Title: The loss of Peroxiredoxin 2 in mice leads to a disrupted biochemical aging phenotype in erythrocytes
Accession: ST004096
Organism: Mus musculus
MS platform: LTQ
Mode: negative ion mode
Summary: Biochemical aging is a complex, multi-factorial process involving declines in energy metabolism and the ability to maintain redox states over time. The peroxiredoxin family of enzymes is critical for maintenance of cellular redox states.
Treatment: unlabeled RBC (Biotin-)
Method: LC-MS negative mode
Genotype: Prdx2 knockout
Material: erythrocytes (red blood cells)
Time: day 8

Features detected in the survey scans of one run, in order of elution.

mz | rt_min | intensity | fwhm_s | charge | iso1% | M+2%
417.9 | 4.48 | 1.6e3 | 5 | - | - | -
344.0 | 4.48 | 1.5e3 | 2 | - | - | -
353.0 | 4.48 | 1.2e3 | 3 | - | - | -
441.7 | 4.48 | 1.1e3 | 6 | - | - | -
272.2 | 4.48 | 1.1e3 | 5 | - | - | -
400.9 | 4.49 | 3.1e3 | 11 | 1 | 36 | -
345.7 | 4.49 | 1.3e3 | 4 | - | - | -
482.0 | 4.49 | 1.2e3 | 5 | - | - | -
395.2 | 4.49 | 9.8e2 | 3 | - | - | -
538.5 | 4.49 | 9.3e2 | 7 | - | - | -
462.4 | 4.50 | 1.9e3 | 3 | - | - | -
378.5 | 4.50 | 1.0e3 | 2 | - | - | -
402.8 | 4.50 | 1.0e3 | 6 | - | - | -
407.7 | 4.50 | 1.8e3 | 3 | - | - | -
564.4 | 4.50 | 1.4e3 | 6 | - | - | -
436.8 | 4.50 | 1.3e3 | 9 | - | - | -
507.2 | 4.50 | 1.2e3 | 4 | - | - | -
561.6 | 4.50 | 9.9e2 | 4 | - | - | -
607.7 | 4.50 | 9.8e2 | 4 | - | - | -
439.9 | 4.51 | 2.3e3 | 6 | - | - | -
313.5 | 4.51 | 2.3e3 | 8 | - | - | -
385.9 | 4.51 | 1.5e3 | 5 | - | - | -
263.2 | 4.51 | 1.3e3 | 8 | - | - | -
415.8 | 4.51 | 1.3e3 | 4 | - | - | -
475.7 | 4.51 | 1.1e3 | 4 | - | - | -
392.1 | 4.51 | 9.8e2 | 5 | - | - | -
408.7 | 4.51 | 9.5e2 | 9 | - | - | -
272.7 | 4.52 | 2.5e3 | 6 | - | - | -
478.4 | 4.52 | 1.4e3 | 7 | - | - | -
362.5 | 4.52 | 1.3e3 | 6 | - | - | -
312.1 | 4.53 | 2.1e3 | 6 | - | - | -
477.9 | 4.53 | 1.9e3 | 9 | - | - | -
387.9 | 4.53 | 1.5e3 | 3 | - | - | -
387.0 | 4.53 | 1.4e3 | 4 | - | - | -
259.1 | 4.53 | 1.2e3 | 8 | - | - | -
385.2 | 4.53 | 1.2e3 | 5 | - | - | -
370.1 | 4.53 | 1.0e3 | 3 | - | - | -
603.9 | 4.53 | 9.5e2 | 3 | - | - | -
293.2 | 4.53 | 2.7e3 | 3 | - | - | -
528.2 | 4.53 | 2.2e3 | 6 | - | - | -
332.9 | 4.53 | 1.7e3 | 3 | - | - | -
484.6 | 4.53 | 1.7e3 | 8 | 1 | 37 | -
437.6 | 4.53 | 1.3e3 | 2 | - | - | -
377.0 | 4.53 | 1.0e3 | 4 | - | - | -
419.5 | 4.53 | 9.8e2 | 5 | - | - | -
424.0 | 4.53 | 9.6e2 | 6 | - | - | -
274.3 | 4.53 | 9.4e2 | 5 | - | - | -
457.1 | 4.54 | 8.0e3 | 2 | 1 | 24 | -
242.4 | 4.54 | 3.1e3 | 2 | - | - | -
343.4 | 4.54 | 2.2e3 | 3 | - | - | -
501.5 | 4.54 | 1.2e3 | 5 | - | - | -
525.2 | 4.54 | 1.1e3 | 3 | - | - | -
335.7 | 4.54 | 1.1e3 | 4 | - | - | -
579.3 | 4.54 | 1.1e3 | 5 | - | - | -
396.8 | 4.54 | 1.0e3 | 7 | - | - | -
329.3 | 4.55 | 2.4e3 | 7 | - | - | -
301.1 | 4.55 | 1.6e3 | 14 | - | - | -
474.5 | 4.55 | 1.6e3 | 10 | - | - | -
342.3 | 4.55 | 1.2e3 | 9 | - | - | -
338.6 | 4.55 | 1.2e3 | 14 | - | - | -
512.6 | 4.55 | 1.2e3 | 13 | - | - | -
309.1 | 4.55 | 1.2e3 | 7 | - | - | -
403.5 | 4.55 | 1.1e3 | 2 | - | - | -
533.9 | 4.55 | 1.0e3 | 7 | - | - | -
529.9 | 4.55 | 1.0e3 | 5 | - | - | -
448.5 | 4.55 | 9.9e2 | 11 | - | - | -
548.4 | 4.55 | 9.7e2 | 4 | - | - | -
388.5 | 4.55 | 9.5e2 | 3 | - | - | -
546.3 | 4.56 | 1.9e3 | 6 | 1 | 43 | -
341.3 | 4.56 | 1.6e3 | 4 | - | - | -
327.3 | 4.56 | 1.5e3 | 10 | - | - | -
216.2 | 4.56 | 1.5e3 | 2 | - | - | -
447.4 | 4.56 | 1.2e3 | 5 | - | - | -
502.7 | 4.56 | 1.2e3 | 4 | - | - | -
642.2 | 4.56 | 1.0e3 | 3 | - | - | -
540.5 | 4.56 | 1.0e3 | 4 | - | - | -
489.6 | 4.56 | 9.4e2 | 4 | - | - | -
578.0 | 4.56 | 3.7e3 | 6 | 1 | 41 | 20
250.2 | 4.56 | 1.8e3 | 2 | - | - | -
546.0 | 4.56 | 1.5e3 | 4 | 1 | 57 | -
479.3 | 4.56 | 1.2e3 | 4 | - | - | -
529.3 | 4.56 | 1.1e3 | 5 | - | - | -
389.8 | 4.56 | 1.0e3 | 2 | - | - | -
503.6 | 4.56 | 1.0e3 | 4 | - | - | -
174.3 | 4.57 | 9.5e3 | 2 | - | - | -
395.9 | 4.57 | 1.6e3 | 6 | - | - | -
437.1 | 4.57 | 1.5e3 | 4 | - | - | -
409.4 | 4.57 | 1.5e3 | 7 | 1 | 41 | -
424.7 | 4.57 | 1.3e3 | 5 | - | - | -
258.5 | 4.57 | 1.2e3 | 5 | - | - | -
411.1 | 4.57 | 1.2e3 | 5 | - | - | -
434.4 | 4.57 | 1.1e3 | 5 | - | - | -
421.6 | 4.57 | 9.4e2 | 3 | - | - | -
501.8 | 4.58 | 1.7e3 | 3 | - | - | -
236.4 | 4.58 | 1.6e3 | 2 | - | - | -
426.7 | 4.58 | 1.4e3 | 3 | - | - | -
500.9 | 4.58 | 1.3e3 | 4 | - | - | -
493.6 | 4.58 | 1.2e3 | 2 | - | - | -
459.1 | 4.58 | 1.2e3 | 8 | - | - | -
519.4 | 4.58 | 1.1e3 | 5 | - | - | -
455.9 | 4.58 | 1.1e3 | 3 | - | - | -
443.7 | 4.58 | 1.1e3 | 4 | - | - | -
518.5 | 4.58 | 9.5e2 | 4 | - | - | -
364.2 | 4.59 | 2.2e3 | 17 | - | - | -
510.5 | 4.59 | 1.3e3 | 2 | - | - | -
586.2 | 4.59 | 1.2e3 | 5 | - | - | -
480.5 | 4.59 | 1.2e3 | 3 | - | - | -
238.3 | 4.59 | 1.1e3 | 5 | - | - | -
333.6 | 4.60 | 3.9e3 | 39 | - | - | -
239.1 | 4.60 | 3.9e3 | 4 | - | - | -
272.9 | 4.60 | 2.6e3 | 3 | - | - | -
564.7 | 4.60 | 1.7e3 | 6 | - | - | -
428.6 | 4.60 | 1.2e3 | 5 | - | - | -
404.1 | 4.60 | 1.1e3 | 5 | - | - | -
311.2 | 4.60 | 3.7e3 | 5 | - | - | -
348.5 | 4.60 | 1.5e3 | 8 | - | - | -
247.0 | 4.60 | 1.5e3 | 5 | - | - | -
757.4 | 4.60 | 1.2e3 | 4 | - | - | -
516.2 | 4.60 | 1.1e3 | 4 | - | - | -
343.0 | 4.60 | 1.1e3 | 5 | - | - | -
563.3 | 4.60 | 9.5e2 | 5 | - | - | -
242.3 | 4.61 | 2.4e3 | 5 | - | - | -
350.3 | 4.61 | 1.7e3 | 9 | - | - | -
673.1 | 4.61 | 1.5e3 | 3 | 1 | 69 | -
523.1 | 4.61 | 1.4e3 | 11 | - | - | -
344.0 | 4.61 | 1.2e3 | 5 | - | - | -
336.8 | 4.61 | 1.2e3 | 4 | - | - | -
390.6 | 4.61 | 1.2e3 | 5 | - | - | -
417.9 | 4.62 | 3.2e3 | 4 | - | - | -
262.2 | 4.62 | 3.2e3 | 2 | - | - | -
416.9 | 4.62 | 1.9e3 | 7 | - | - | -
252.6 | 4.62 | 1.8e3 | 6 | - | - | -
484.8 | 4.62 | 1.4e3 | 3 | - | - | -
394.8 | 4.62 | 1.3e3 | 1 | - | - | -
338.0 | 4.62 | 1.3e3 | 4 | - | - | -
507.0 | 4.62 | 1.2e3 | 5 | - | - | -
336.4 | 4.62 | 1.1e3 | 5 | - | - | -
832.3 | 4.62 | 1.0e3 | 5 | - | - | -
597.4 | 4.62 | 9.6e2 | 7 | - | - | -
418.8 | 4.63 | 1.9e3 | 4 | - | - | -
456.4 | 4.63 | 1.5e3 | 2 | - | - | -
272.4 | 4.63 | 1.4e3 | 4 | - | - | -
346.3 | 4.63 | 1.3e3 | 3 | - | - | -
362.9 | 4.63 | 1.3e3 | 2 | - | - | -
431.7 | 4.63 | 1.2e3 | 2 | - | - | -
274.1 | 4.63 | 1.2e3 | 4 | - | - | -
859.0 | 4.63 | 1.7e3 | 2 | 1 | 56 | -
345.4 | 4.63 | 1.6e3 | 10 | - | - | -
460.3 | 4.63 | 1.4e3 | 4 | - | - | -
321.4 | 4.63 | 1.4e3 | 5 | - | - | -
364.5 | 4.63 | 1.4e3 | 3 | - | - | -
632.1 | 4.63 | 1.4e3 | 5 | 1 | 58 | -
429.0 | 4.63 | 1.3e3 | 5 | - | - | -
500.7 | 4.63 | 1.2e3 | 7 | - | - | -
385.5 | 4.63 | 9.9e2 | 3 | - | - | -
228.3 | 4.64 | 4.8e3 | 12 | - | - | -
328.5 | 4.64 | 2.8e3 | 11 | - | - | -
460.7 | 4.64 | 1.9e3 | 4 | - | - | -
405.2 | 4.64 | 1.6e3 | 3 | - | - | -
395.3 | 4.64 | 1.4e3 | 7 | - | - | -
480.0 | 4.64 | 1.3e3 | 4 | - | - | -
525.4 | 4.64 | 1.3e3 | 4 | - | - | -
430.0 | 4.64 | 1.0e3 | 4 | - | - | -
608.0 | 4.64 | 9.3e2 | 16 | - | - | -
246.2 | 4.65 | 2.3e3 | 4 | - | - | -
588.2 | 4.65 | 1.6e3 | 4 | - | - | -
587.3 | 4.65 | 1.4e3 | 3 | - | - | -
558.5 | 4.65 | 1.3e3 | 3 | - | - | -
424.3 | 4.65 | 1.2e3 | 5 | - | - | -
610.6 | 4.65 | 1.1e3 | 4 | - | - | -
513.4 | 4.65 | 9.8e2 | 4 | - | - | -
468.1 | 4.65 | 9.5e2 | 4 | - | - | -
377.0 | 4.66 | 5.8e3 | 4 | 1 | 31 | -
328.9 | 4.66 | 5.3e3 | 6 | - | - | -
265.3 | 4.66 | 2.8e3 | 4 | - | - | -
315.0 | 4.66 | 2.5e3 | 7 | - | - | -
398.8 | 4.66 | 2.3e3 | 7 | - | - | -
326.4 | 4.66 | 2.2e3 | 9 | - | - | -
585.8 | 4.66 | 2.0e3 | 1 | 1 | 46 | -
338.5 | 4.66 | 1.8e3 | 8 | - | - | -
386.7 | 4.66 | 1.5e3 | 2 | - | - | -
309.1 | 4.66 | 1.5e3 | 2 | - | - | -
479.3 | 4.66 | 1.5e3 | 3 | - | - | -
393.4 | 4.66 | 1.3e3 | 4 | - | - | -
324.6 | 4.66 | 1.2e3 | 3 | - | - | -
478.4 | 4.66 | 1.2e3 | 5 | - | - | -
382.5 | 4.66 | 1.2e3 | 7 | - | - | -
498.5 | 4.66 | 1.2e3 | 8 | - | - | -
510.2 | 4.66 | 1.1e3 | 4 | - | - | -
482.7 | 4.66 | 1.1e3 | 6 | - | - | -
481.0 | 4.66 | 9.5e2 | 3 | - | - | -
359.5 | 4.66 | 9.3e2 | 3 | - | - | -
376.8 | 4.66 | 5.9e3 | 4 | 1 | 30 | -
566.3 | 4.66 | 1.8e3 | 3 | - | - | -
482.3 | 4.66 | 1.7e3 | 10 | - | - | -
352.7 | 4.66 | 1.3e3 | 2 | - | - | -
609.5 | 4.66 | 1.2e3 | 5 | - | - | -
565.0 | 4.66 | 1.0e3 | 3 | - | - | -
287.5 | 4.66 | 9.9e2 | 3 | - | - | -
562.2 | 4.66 | 9.5e2 | 3 | - | - | -
